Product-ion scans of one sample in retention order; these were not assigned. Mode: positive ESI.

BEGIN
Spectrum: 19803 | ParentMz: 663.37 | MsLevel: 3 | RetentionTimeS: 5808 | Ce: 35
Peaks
(607.314,100)
(551.305,55)
(495.433,6)
(607.970,3)
END

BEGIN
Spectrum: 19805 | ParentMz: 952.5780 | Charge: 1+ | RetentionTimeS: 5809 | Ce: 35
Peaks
(935.340,100)
(831.290,44)
(329.212,33)
(357.319,7)
(847.054,7)
(697.983,6)
(505.500,6)
(375.399,5)
(639.287,5)
(397.091,5)
(710.487,4)
(477.288,4)
(415.246,4)
(815.705,4)
(373.118,3)
(529.209,3)
(416.935,3)
(683.362,3)
(787.514,3)
(697.115,2)
(521.235,2)
(353.278,2)
(917.274,1)
(463.350,1)
(315.105,1)
END

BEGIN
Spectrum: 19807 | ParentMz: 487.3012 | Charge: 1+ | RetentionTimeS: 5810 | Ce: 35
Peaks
(403.048,100)
(469.450,36)
(402.431,19)
(437.348,16)
(328.773,13)
(441.331,11)
(375.376,10)
(372.886,9)
(245.003,7)
(468.479,7)
(470.101,6)
(438.402,6)
(254.163,5)
(456.788,4)
(455.271,3)
(401.111,3)
(216.782,3)
(280.210,3)
(329.399,2)
(435.769,2)
(371.269,2)
(420.430,1)
(393.972,1)
END

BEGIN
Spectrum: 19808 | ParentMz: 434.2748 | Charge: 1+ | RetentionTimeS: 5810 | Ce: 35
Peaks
(402.964,100)
(329.013,15)
END

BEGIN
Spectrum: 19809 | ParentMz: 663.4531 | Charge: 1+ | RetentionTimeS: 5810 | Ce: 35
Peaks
(607.302,100)
(551.364,49)
(495.335,6)
(645.478,2)
(607.938,1)
END

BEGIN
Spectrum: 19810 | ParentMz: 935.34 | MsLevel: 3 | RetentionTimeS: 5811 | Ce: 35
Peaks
(595.572,100)
END

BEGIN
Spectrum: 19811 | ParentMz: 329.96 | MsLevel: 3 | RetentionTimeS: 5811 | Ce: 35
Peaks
(273.928,100)
(213.810,34)
END

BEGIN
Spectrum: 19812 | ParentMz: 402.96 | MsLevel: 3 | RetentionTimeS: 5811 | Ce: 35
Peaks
(328.872,100)
(361.053,10)
(268.955,9)
(272.852,6)
(329.511,2)
(216.732,1)
END

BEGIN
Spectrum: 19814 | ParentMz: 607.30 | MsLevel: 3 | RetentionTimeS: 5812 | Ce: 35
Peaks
(551.308,100)
(495.305,27)
(551.949,2)
END

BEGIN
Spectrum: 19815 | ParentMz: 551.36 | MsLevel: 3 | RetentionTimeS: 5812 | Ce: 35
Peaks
(495.477,100)
(519.482,7)
END

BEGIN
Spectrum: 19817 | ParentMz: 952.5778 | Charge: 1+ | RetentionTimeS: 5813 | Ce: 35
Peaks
(935.409,100)
(831.367,26)
(477.326,6)
(787.017,6)
(373.057,5)
(567.298,5)
(915.687,4)
(459.754,4)
(759.418,4)
(489.190,4)
(329.336,3)
(431.020,3)
(479.111,3)
(803.410,3)
(696.743,3)
(521.381,3)
(639.464,2)
(697.526,2)
(830.627,2)
(883.050,2)
(594.640,2)
(637.009,2)
(663.462,1)
(415.200,1)
(374.791,1)
(593.521,1)
(727.161,1)
(847.515,1)
END

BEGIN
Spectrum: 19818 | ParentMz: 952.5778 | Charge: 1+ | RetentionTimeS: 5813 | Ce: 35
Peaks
(936.400,100)
(832.364,34)
(831.384,23)
(935.325,22)
(477.318,11)
(398.073,10)
(728.140,8)
(830.322,7)
(891.170,6)
(328.842,6)
(612.177,5)
(744.172,4)
(848.284,4)
(681.668,4)
(787.744,4)
(520.831,4)
(656.202,4)
(478.209,3)
(522.047,3)
(611.348,3)
(373.214,3)
(354.310,3)
(937.297,3)
(744.776,3)
(508.428,3)
(697.807,2)
(358.967,2)
(591.350,2)
END

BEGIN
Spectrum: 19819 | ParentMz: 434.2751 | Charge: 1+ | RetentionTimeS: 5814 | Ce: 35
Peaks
(402.984,100)
(328.827,17)
END

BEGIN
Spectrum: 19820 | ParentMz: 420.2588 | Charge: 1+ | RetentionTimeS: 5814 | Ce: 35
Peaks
(402.050,100)
(403.240,70)
(385.152,33)
(360.055,25)
(389.056,25)
(346.244,22)
(378.051,22)
(209.060,21)
(353.191,17)
(158.971,16)
(357.055,15)
(139.102,13)
(257.060,12)
(392.334,10)
(193.181,8)
END

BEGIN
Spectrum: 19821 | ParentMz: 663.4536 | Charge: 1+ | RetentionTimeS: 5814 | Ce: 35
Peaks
(607.417,100)
(551.388,50)
(495.386,4)
(632.477,3)
(505.458,2)
END

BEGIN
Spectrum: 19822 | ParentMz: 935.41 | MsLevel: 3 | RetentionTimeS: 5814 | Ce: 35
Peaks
(830.853,100)
(743.473,41)
(727.184,34)
(494.737,23)
(415.427,20)
END

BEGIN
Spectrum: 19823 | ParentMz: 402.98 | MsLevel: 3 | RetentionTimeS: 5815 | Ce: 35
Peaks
(328.949,100)
(217.051,5)
(360.921,4)
(272.908,2)
END

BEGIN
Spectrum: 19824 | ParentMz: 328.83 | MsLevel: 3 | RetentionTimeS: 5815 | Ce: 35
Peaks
(156.850,100)
END

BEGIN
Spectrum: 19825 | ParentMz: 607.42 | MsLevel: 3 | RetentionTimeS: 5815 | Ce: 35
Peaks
(551.347,100)
(495.317,35)
END

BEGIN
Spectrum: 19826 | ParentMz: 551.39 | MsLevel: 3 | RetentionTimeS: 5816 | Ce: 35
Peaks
(495.336,100)
(439.088,6)
(439.768,2)
(540.061,2)
END

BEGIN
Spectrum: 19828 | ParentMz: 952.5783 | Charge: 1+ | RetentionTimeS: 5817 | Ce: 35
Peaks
(935.311,100)
(831.362,42)
(743.435,27)
(477.169,18)
(727.271,15)
(329.252,13)
(829.231,12)
(610.972,12)
(922.144,9)
(788.437,8)
(359.333,7)
(608.789,7)
(485.146,7)
(803.510,5)
(331.268,5)
(403.265,5)
(431.267,4)
(697.489,3)
(475.042,3)
(609.436,3)
(592.918,2)
END

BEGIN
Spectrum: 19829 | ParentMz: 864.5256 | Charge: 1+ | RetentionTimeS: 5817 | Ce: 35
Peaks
(847.255,100)
(743.339,52)
(847.940,8)
(639.434,8)
(477.346,7)
(373.191,7)
(803.504,7)
(375.136,5)
(489.449,5)
(759.094,4)
(801.734,3)
(698.679,3)
(269.168,3)
(419.300,3)
(251.177,3)
(701.893,3)
(548.715,2)
(637.003,2)
(313.334,2)
(655.378,2)
(507.280,2)
(805.386,2)
(715.260,2)
(699.408,2)
(563.133,2)
(462.957,1)
(607.503,1)
(401.151,1)
END

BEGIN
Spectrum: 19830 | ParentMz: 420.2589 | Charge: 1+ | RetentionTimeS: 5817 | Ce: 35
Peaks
(403.124,100)
(370.981,98)
(375.308,81)
(402.322,73)
(248.192,53)
(268.933,41)
(374.360,39)
(293.366,35)
(324.654,35)
(155.128,34)
(349.258,28)
(278.099,25)
(179.106,22)
(327.366,19)
(193.842,15)
(325.292,15)
(227.100,12)
(389.442,11)
(182.975,10)
(379.315,7)
(211.200,7)
END

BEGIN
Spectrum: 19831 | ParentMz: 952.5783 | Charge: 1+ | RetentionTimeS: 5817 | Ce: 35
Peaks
(936.265,100)
(888.844,39)
(832.513,33)
(610.656,32)
(485.018,30)
(681.296,30)
(330.181,23)
(534.606,23)
(831.473,19)
(727.823,19)
(374.414,18)
(460.520,18)
(803.981,16)
(937.260,15)
(523.810,12)
(655.900,11)
(329.138,11)
(355.311,11)
(314.220,10)
(608.930,9)
(535.247,8)
(760.256,8)
(478.329,8)
(935.084,6)
(442.427,4)
(387.332,3)
END

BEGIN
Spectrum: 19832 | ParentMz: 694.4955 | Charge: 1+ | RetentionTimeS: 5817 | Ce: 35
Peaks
(663.390,100)
(607.321,4)
(534.206,2)
END

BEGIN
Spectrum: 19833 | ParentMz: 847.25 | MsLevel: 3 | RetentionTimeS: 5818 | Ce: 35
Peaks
(661.113,100)
(743.243,78)
(803.553,59)
(251.218,27)
(521.731,24)
END

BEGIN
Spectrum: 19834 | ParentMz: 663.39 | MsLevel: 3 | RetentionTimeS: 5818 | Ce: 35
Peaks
(607.430,100)
(551.416,54)
(495.086,5)
END

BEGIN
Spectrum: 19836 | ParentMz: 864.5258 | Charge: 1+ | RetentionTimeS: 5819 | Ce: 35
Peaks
(847.209,100)
(743.273,52)
(329.288,9)
(477.111,6)
(639.381,6)
(741.038,4)
(373.024,3)
(803.239,3)
(520.693,3)
(311.208,2)
(611.247,2)
(327.137,2)
(441.260,2)
(829.272,2)
(655.359,2)
(699.255,2)
(521.332,1)
(551.166,1)
(371.346,1)
(845.881,1)
(463.180,1)
(309.120,1)
(400.985,1)
(620.925,1)
(357.009,1)
(794.750,1)
(312.683,1)
(549.096,1)
END

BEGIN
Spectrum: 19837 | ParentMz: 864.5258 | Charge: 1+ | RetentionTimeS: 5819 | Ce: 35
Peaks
(847.262,100)
(848.315,77)
(743.232,46)
(744.372,45)
(329.241,10)
(477.236,9)
(640.558,7)
(311.347,6)
(313.174,6)
(803.274,5)
(268.920,4)
(330.294,4)
(478.306,4)
(699.516,3)
(715.397,3)
(506.283,3)
(611.283,3)
(373.250,3)
(741.364,3)
(382.874,3)
(607.344,3)
(375.062,2)
(251.028,2)
(700.229,2)
(804.559,2)
(656.527,2)
(698.605,2)
(415.421,2)
END

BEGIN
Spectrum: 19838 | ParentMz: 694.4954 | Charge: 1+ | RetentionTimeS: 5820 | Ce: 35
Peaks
(663.318,100)
(607.324,9)
END

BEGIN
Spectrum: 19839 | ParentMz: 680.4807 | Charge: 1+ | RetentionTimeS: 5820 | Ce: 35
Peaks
(526.385,100)
(257.257,100)
(444.194,80)
(578.407,57)
(626.068,44)
END

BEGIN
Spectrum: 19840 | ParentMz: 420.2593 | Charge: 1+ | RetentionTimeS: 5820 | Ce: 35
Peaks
(403.196,100)
(401.286,81)
(330.316,63)
(374.265,58)
(384.844,45)
(402.304,41)
(325.373,39)
(400.021,34)
(261.799,32)
(275.780,28)
(399.304,27)
(393.161,25)
(263.309,22)
(313.194,18)
(375.389,17)
(371.390,16)
(219.209,15)
(279.268,13)
(181.085,11)
(265.290,10)
(354.999,8)
END

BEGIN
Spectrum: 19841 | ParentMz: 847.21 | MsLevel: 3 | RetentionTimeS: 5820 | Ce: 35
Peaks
(784.390,100)
(230.549,53)
(782.231,50)
END

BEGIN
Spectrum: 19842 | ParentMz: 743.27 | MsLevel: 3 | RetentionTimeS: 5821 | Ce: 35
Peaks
(639.395,100)
(551.372,51)
(373.112,42)
(371.281,19)
(419.805,19)
(488.896,12)
(655.737,12)
(549.329,10)
(353.253,9)
(699.011,7)
END

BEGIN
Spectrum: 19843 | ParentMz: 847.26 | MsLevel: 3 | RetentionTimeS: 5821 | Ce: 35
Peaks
(743.133,100)
(829.084,39)
(802.921,38)
(271.333,29)
(655.167,16)
(415.600,16)
(417.352,9)
(250.965,9)
(638.981,8)
END

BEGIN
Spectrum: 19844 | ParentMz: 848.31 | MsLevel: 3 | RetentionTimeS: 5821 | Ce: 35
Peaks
(743.124,100)
(699.464,44)
(684.834,40)
(743.945,29)
(744.679,25)
(311.591,23)
END

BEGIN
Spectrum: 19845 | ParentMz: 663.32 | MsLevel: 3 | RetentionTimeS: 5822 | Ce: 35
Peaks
(607.364,100)
(551.416,60)
(608.177,2)
END

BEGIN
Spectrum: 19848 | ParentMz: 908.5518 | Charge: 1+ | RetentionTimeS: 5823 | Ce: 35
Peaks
(891.275,100)
(787.250,53)
(329.217,11)
(683.246,7)
(477.336,7)
(803.294,5)
(699.320,4)
(309.244,4)
(521.033,4)
(847.421,4)
(567.471,4)
(505.242,3)
(353.191,3)
(441.455,3)
(313.331,3)
(373.288,3)
(743.303,3)
(551.412,2)
(265.289,2)
(371.210,2)
(683.871,2)
(891.992,2)
(518.783,1)
(653.186,1)
(431.492,1)
(592.996,1)
(485.398,1)
(671.241,1)
END

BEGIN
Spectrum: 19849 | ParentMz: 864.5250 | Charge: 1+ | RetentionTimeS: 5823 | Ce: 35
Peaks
(847.276,100)
(743.287,47)
(639.265,10)
(329.157,9)
(477.328,7)
(313.220,4)
(611.083,4)
(549.536,4)
(699.228,4)
(759.390,3)
(655.201,3)
(343.175,2)
(530.949,2)
(848.025,2)
(375.285,2)
(311.240,2)
(681.165,2)
(593.146,2)
(741.215,2)
(401.171,2)
(355.426,2)
(251.288,1)
(785.433,1)
(325.169,1)
(463.513,1)
(486.990,1)
(653.125,1)
END

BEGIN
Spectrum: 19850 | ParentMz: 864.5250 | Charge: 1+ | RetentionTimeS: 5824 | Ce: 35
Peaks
(848.412,100)
(847.344,87)
(743.410,57)
(744.344,37)
(329.217,16)
(477.236,10)
(654.452,8)
(505.760,8)
(373.382,8)
(309.007,8)
(314.043,7)
(699.224,7)
(250.989,7)
(478.288,7)
(653.503,6)
(700.278,5)
(463.277,5)
(816.014,5)
(639.418,5)
(786.355,5)
(803.200,3)
(523.096,3)
(311.227,3)
(504.975,3)
(461.324,3)
(638.365,3)
(760.231,2)
(379.163,2)
END

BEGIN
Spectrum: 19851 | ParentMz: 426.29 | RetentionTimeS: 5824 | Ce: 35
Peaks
(366.315,100)
(365.293,88)
(408.253,70)
(366.999,14)
(407.369,10)
(245.228,10)
(381.214,10)
(391.242,8)
(352.191,7)
(255.056,7)
(202.995,7)
(185.175,7)
(238.965,7)
(357.308,6)
(372.807,6)
(282.100,6)
(320.256,6)
(135.941,5)
(263.165,5)
(139.026,5)
(281.185,5)
(209.047,5)
(253.149,4)
(328.296,4)
(370.320,4)
(289.255,4)
(211.140,3)
(212.221,3)
END

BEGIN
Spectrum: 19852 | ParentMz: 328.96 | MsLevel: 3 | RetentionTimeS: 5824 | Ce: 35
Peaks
(272.798,100)
(268.971,38)
(156.892,26)
(217.243,25)
(184.494,15)
(258.918,12)
(213.032,11)
(295.440,10)
(232.326,8)
END

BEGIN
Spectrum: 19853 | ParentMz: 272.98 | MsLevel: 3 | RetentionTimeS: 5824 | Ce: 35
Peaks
(216.891,100)
(156.782,80)
(128.872,26)
END

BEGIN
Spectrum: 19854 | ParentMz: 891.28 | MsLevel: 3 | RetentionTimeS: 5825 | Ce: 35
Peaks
(633.865,100)
(329.406,50)
(297.045,46)
END

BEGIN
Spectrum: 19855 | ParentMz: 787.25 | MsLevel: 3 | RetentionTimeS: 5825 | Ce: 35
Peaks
(549.251,100)
(683.275,63)
(249.077,38)
(355.083,36)
(488.981,22)
(329.058,21)
END

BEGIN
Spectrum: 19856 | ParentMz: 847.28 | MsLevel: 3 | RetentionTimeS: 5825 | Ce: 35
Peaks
(743.385,100)
(639.399,75)
(741.519,73)
(373.369,46)
(551.281,24)
(655.092,22)
(611.066,22)
(292.921,14)
(253.311,11)
END

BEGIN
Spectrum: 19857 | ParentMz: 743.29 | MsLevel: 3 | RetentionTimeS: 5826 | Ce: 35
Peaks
(373.211,100)
(655.554,85)
(489.405,77)
(639.280,28)
(327.217,18)
(251.022,14)
(225.466,14)
(279.370,10)
END

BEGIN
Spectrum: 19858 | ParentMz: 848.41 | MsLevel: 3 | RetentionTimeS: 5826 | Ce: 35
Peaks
(743.296,100)
(744.359,40)
(656.553,39)
(672.668,18)
(329.324,18)
(803.662,14)
(591.314,10)
(628.080,10)
(253.324,9)
(715.542,8)
(520.792,7)
(639.078,7)
(550.146,6)
(477.322,6)
(640.413,6)
(373.186,6)
(352.912,5)
(349.710,4)
(372.496,2)
(376.310,2)
END

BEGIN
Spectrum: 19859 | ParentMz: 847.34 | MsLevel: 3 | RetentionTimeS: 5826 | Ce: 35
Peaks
(743.288,100)
(311.565,31)
(329.511,15)
(639.533,14)
(716.742,10)
(549.005,9)
(401.222,7)
(527.392,6)
(463.513,6)
(264.699,5)
END

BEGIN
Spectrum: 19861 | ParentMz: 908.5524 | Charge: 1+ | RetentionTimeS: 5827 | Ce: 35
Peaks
(891.382,100)
(787.295,46)
(477.307,13)
(847.451,7)
(329.244,4)
(683.638,4)
(567.138,4)
(862.989,3)
(311.211,3)
(401.204,3)
(769.031,3)
(479.304,3)
(803.268,3)
(609.067,2)
(671.297,2)
(740.932,2)
(295.268,2)
(583.077,2)
(639.192,2)
(715.115,2)
(743.257,2)
(485.482,1)
(611.352,1)
(447.018,1)
(655.230,1)
END

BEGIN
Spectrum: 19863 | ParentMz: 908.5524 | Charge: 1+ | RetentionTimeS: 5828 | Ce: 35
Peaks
(892.314,100)
(788.301,50)
(891.266,40)
(787.261,15)
(683.257,11)
(352.873,6)
(328.681,6)
(478.270,6)
(684.247,6)
(656.926,5)
(848.688,5)
(327.266,4)
(609.961,4)
(397.223,4)
(504.331,4)
(477.321,4)
(786.001,4)
(295.915,4)
(355.303,3)
(655.016,3)
(804.464,3)
(417.154,3)
(374.353,3)
(266.189,3)
(681.271,3)
(744.126,2)
(419.070,2)
(656.225,2)
END

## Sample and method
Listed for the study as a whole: food metagenome, blank sample
Instrument: LTQ-FT (Thermo Fisher Scientific)
This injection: food: Honey; organism: food metagenome
Study: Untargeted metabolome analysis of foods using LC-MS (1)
